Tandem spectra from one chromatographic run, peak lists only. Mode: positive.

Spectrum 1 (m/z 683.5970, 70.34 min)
143.0064:3 413.3163:100 431.2820:10 552.6413:6

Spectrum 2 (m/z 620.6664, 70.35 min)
284.3398:73 340.4214:100 602.7528:9 603.7161:11

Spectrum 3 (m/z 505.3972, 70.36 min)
95.0848:79 97.1006:61 109.1008:100 111.1162:70 123.1165:71 137.1311:37 148.8666:34 188.1178:27 245.3065:28 248.9220:31 256.0657:29 325.1595:30 326.9510:26 412.4611:36

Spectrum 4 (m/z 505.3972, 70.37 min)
123.1360:7 137.1638:11 145.1885:3 165.1722:6 224.1950:5 253.1827:8 263.2599:4 268.2296:3 271.0684:3 281.1944:6 295.3391:4 297.1279:6 307.1376:3 309.3177:5 321.2129:7 333.4087:4 351.3038:4 355.4328:5 367.3802:3 379.3335:17 407.4858:11 435.5089:4 446.7494:10 449.5216:7 487.5489:100 495.9923:4

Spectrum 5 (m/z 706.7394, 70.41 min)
632.8405:4 653.7358:12 671.7300:100 688.7756:13 689.7726:31

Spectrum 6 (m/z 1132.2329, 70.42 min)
552.8715:100 553.6454:28 580.8914:100 581.6207:27

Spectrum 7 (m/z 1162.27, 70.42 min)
268.2990:5 269.3026:4 296.3302:9 297.3336:8 324.3616:9 325.3647:8 352.3926:4 353.3960:4 562.6266:4 563.6302:8 564.6340:6 580.6372:42 581.6406:100 582.6432:75 583.6461:19

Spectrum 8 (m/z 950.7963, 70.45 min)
463.3522:21 464.4492:4 465.4302:30 467.3963:3 491.3554:14 493.3799:94 495.4131:6 507.3923:5 509.3729:58 521.4570:7 537.5099:4 575.5473:4 577.6145:4 580.6625:84 581.6837:34 601.6017:4 602.7281:5 603.5756:100 605.5779:18 619.5558:17 631.6301:9 679.6144:18 745.6653:12 746.6492:4 748.6707:8 762.8395:10 763.7026:76 764.7172:3 773.6694:15 774.7149:12 791.6523:40 792.7020:25 805.7516:4 819.7052:3 836.6346:8 932.9575:4

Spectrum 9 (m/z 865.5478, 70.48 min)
339.9837:14 473.4641:60 491.4873:100 846.8023:3 847.9348:9 848.5682:6

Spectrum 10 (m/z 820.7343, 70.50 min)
521.5127:54 547.5912:21 549.5160:100 575.5292:36 603.5636:6 803.7357:21

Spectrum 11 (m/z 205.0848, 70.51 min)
102.5014:50 114.3953:55 137.7194:62 145.4260:47 152.6574:57 154.4286:61 205.0837:100

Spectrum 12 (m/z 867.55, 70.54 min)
339.9813:15 341.0371:6 341.9634:10 473.4716:62 474.5016:33 475.5082:75 491.4995:91 492.5320:61 493.4822:100 755.5953:5 807.8397:6 809.8948:7 848.8141:20 849.8716:53 850.5576:28

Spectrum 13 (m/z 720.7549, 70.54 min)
97.1003:4 109.1001:4 184.0724:100 464.4796:9 702.7385:6

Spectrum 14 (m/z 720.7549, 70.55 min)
184.0859:5 255.2760:3 269.2838:3 283.3060:4 297.1804:4 311.3057:3 325.3162:4 339.3789:4 353.4237:3 367.4316:4 381.3240:4 409.4803:4 423.4743:3 451.4496:4 465.5676:3 479.3704:3 493.4905:3 521.6562:3 667.7875:3 685.7654:28 702.7753:34 703.7475:100

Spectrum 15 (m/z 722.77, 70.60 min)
647.0663:6 647.8461:8 667.4374:4 669.7678:18 687.7806:60 704.1527:5 704.9886:33 705.7700:100

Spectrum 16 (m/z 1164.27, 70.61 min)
580.7883:18 581.7220:65 582.7114:100 583.6979:67 584.6873:17

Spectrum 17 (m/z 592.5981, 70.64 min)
270.2765:44 282.3105:7 298.2982:79 308.3315:8 310.3523:20 326.3556:100 336.3806:14 338.3806:13 354.3725:90 364.3902:8 382.3813:22 574.6334:4

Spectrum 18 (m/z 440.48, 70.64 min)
282.3141:6 300.3247:90 328.3558:94 338.3764:14 356.3872:100 370.4022:5 384.4186:6 440.4803:6

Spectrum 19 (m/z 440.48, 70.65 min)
300.3571:100 338.4171:6 356.4277:71 370.4468:3 384.3953:6

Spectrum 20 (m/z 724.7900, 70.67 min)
364.2697:9 688.8765:13 689.8315:19 705.8930:5 706.8860:100 707.8444:9

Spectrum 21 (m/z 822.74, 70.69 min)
521.5563:15 522.5149:42 523.5176:50 524.5001:16 525.5143:19 536.5649:4 537.6033:4 547.5616:7 548.5936:29 549.5786:58 550.5876:90 551.5550:100 552.5790:3 553.6426:4 563.5236:3 565.5591:4 575.5925:6 576.5791:28 577.5728:42 578.5385:10 579.5972:12 604.6431:3 605.6166:6 787.8610:4 804.7859:5 805.8284:34

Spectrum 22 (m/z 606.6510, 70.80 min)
294.3143:3 296.3300:2 300.3250:1 350.3767:2 352.3922:3 354.3715:1 356.3869:1 588.6420:5 589.6453:1 606.6511:100

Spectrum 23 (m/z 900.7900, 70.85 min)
599.6293:8 600.6382:25 601.6521:34 602.6470:35 603.6047:34 865.8818:6 883.1970:21 883.8975:100

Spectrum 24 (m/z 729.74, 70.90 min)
239.2189:3 281.3284:4 295.2917:3 309.2683:5 323.3666:5 337.2939:7 351.3172:7 365.4264:5 375.3716:3 379.4503:6 393.4374:7 407.3607:7 421.3889:7 435.3953:7 449.4591:7 463.4305:8 477.4183:8 491.4312:9 505.4844:8 519.4739:9 533.5362:6 547.5854:8 561.6022:9 575.6182:6 589.6437:7 603.6074:7 617.6701:6 631.6838:6 645.7253:8 659.7665:5 671.7369:5 673.7938:7 683.8455:4 693.7636:10 711.7531:100

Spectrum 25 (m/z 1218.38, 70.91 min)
281.0916:3 369.1742:4 580.6526:22 581.6407:39 582.7230:17 636.7549:43 637.7529:100 638.7288:61 1200.2690:4 1201.1353:3

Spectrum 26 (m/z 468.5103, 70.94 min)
272.2933:3 282.3143:6 338.3764:73 339.3840:5 340.3922:32 356.3871:100 412.4493:11 424.4853:4 468.5112:76

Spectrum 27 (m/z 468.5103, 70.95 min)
339.4102:36 356.4205:100 357.1294:4 412.5026:13 424.5145:6

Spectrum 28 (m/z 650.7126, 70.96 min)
139.1730:3 295.2470:7 300.3022:7 310.3499:44 323.3113:7 328.3999:3 356.3835:6 370.3416:4 398.3397:10 631.8242:3 632.8279:24 633.6712:100

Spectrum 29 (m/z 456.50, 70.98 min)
300.3247:25 301.3278:100 302.3312:90

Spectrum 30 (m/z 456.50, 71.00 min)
300.4138:28 301.3789:100 302.3232:94

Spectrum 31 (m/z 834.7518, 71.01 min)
521.5425:4 535.5564:64 537.5511:11 547.5121:8 549.5479:55 561.5933:26 563.5536:100 575.5886:29 577.5823:15 589.5999:19 591.6135:4 603.6008:4 817.1934:4 817.8652:21

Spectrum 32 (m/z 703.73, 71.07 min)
184.0463:10 643.8031:4 645.7463:19 647.8362:4 653.8972:7 661.8759:5 667.7974:13 671.7356:8 685.7512:100 686.7971:9

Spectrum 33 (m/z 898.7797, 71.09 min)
549.5081:4 575.5081:4 597.5248:3 599.5457:40 601.5338:40 603.5402:10 625.5612:4 627.5541:6 863.7679:7 881.7772:100

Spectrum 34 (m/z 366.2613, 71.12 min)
137.0791:19 147.1765:19 166.1361:14 169.0330:25 188.1698:14 193.1923:16 196.0387:10 199.1858:10 212.2473:18 226.2293:54 231.1762:10 243.0606:22 254.2794:33 259.0799:13 269.1547:11 283.3512:17 292.2874:32 296.3473:31 306.3309:44 307.2948:35 308.3494:28 309.0300:100 310.0252:21 311.3605:24 321.3639:37 322.3985:59 324.3858:34 331.3279:29 338.4213:26 340.0167:71 350.3443:26

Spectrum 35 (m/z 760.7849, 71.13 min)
184.0266:43 619.4606:4 704.8096:6 724.8650:3 725.7852:14 728.7840:4 742.8297:40 743.7613:100

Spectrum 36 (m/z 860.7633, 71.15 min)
184.0642:3 533.4498:8 535.6060:7 537.4814:4 547.4962:8 549.4957:11 561.5058:100 563.4837:60 573.5059:8 575.5070:99 577.6114:13 587.5557:39 589.5287:97 591.5699:6 601.5425:30 603.5378:33 615.5697:11 617.5578:3 825.8031:14 843.1658:15 843.8253:91

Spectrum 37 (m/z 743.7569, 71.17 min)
225.2035:4 253.2055:5 267.2596:6 281.2581:6 295.2846:5 309.3063:6 323.3904:6 337.3561:7 351.3397:7 365.4050:7 379.3784:7 393.3875:7 407.4270:8 421.4463:6 435.4699:6 449.4712:7 477.5062:6 491.5333:7 519.5821:5 533.5786:6 547.6238:5 561.7219:5 575.7091:5 589.7195:4 603.7184:5 617.7690:5 631.6570:4 645.6769:4 659.8119:5 673.7839:5 685.7892:6 687.8319:6 697.7950:7 707.8342:10 725.8295:100 726.7470:5

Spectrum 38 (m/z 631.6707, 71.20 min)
137.1632:5 151.1665:11 179.1815:4 193.1340:10 281.2946:3 295.2590:4 351.4019:5 365.4031:6 379.3693:8 390.4576:10 391.4753:5 393.3867:8 421.4805:10 435.4804:9 449.4579:9 463.5113:9 487.5230:3 491.5226:9 505.5539:9 519.5262:11 529.5190:4 533.6667:9 547.6045:9 561.5726:9 575.6614:6 595.6187:3 604.7547:4 612.7783:7 613.6926:100 614.6581:15

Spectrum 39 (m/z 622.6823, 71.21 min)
267.3063:11 282.3480:24 296.3159:4 298.3276:15 300.3340:100 310.3537:6 323.3977:10 339.3901:3 353.3203:4 354.4040:24 366.4370:6 534.7209:6 562.7153:3 577.7308:4 590.6705:5 592.7629:5 603.7197:3 604.7756:40 605.7131:49

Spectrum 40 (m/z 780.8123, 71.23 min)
197.1806:6 389.3716:17 390.3640:14 392.3381:38 420.4662:7 495.5499:6 507.5671:6 509.5117:25 513.7333:6 521.5784:10 523.6755:9 535.6165:12 537.5844:9 545.5178:6 581.8157:6 639.6840:21 655.8345:8 673.8037:12 689.9064:12 692.9465:6 696.0101:8 697.8507:17 703.7950:8 709.8636:12 713.9145:6 715.8705:24 716.9995:8 717.8727:13 723.8375:9 727.7935:24 729.8736:16 731.9446:9 744.9117:14 745.8377:70 762.7095:100 763.7660:75

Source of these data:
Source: Homo sapiens
MS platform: LTQ Orbitrap Velos
This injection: method: lipidomics, positive mode, HSS T3 column, LTQ Orbitrap Velos; treatment: mock infection; extract: MPLEx chloroform phase (lipids); time: 0 h; material: primary human microvascular endothelial cells
Title: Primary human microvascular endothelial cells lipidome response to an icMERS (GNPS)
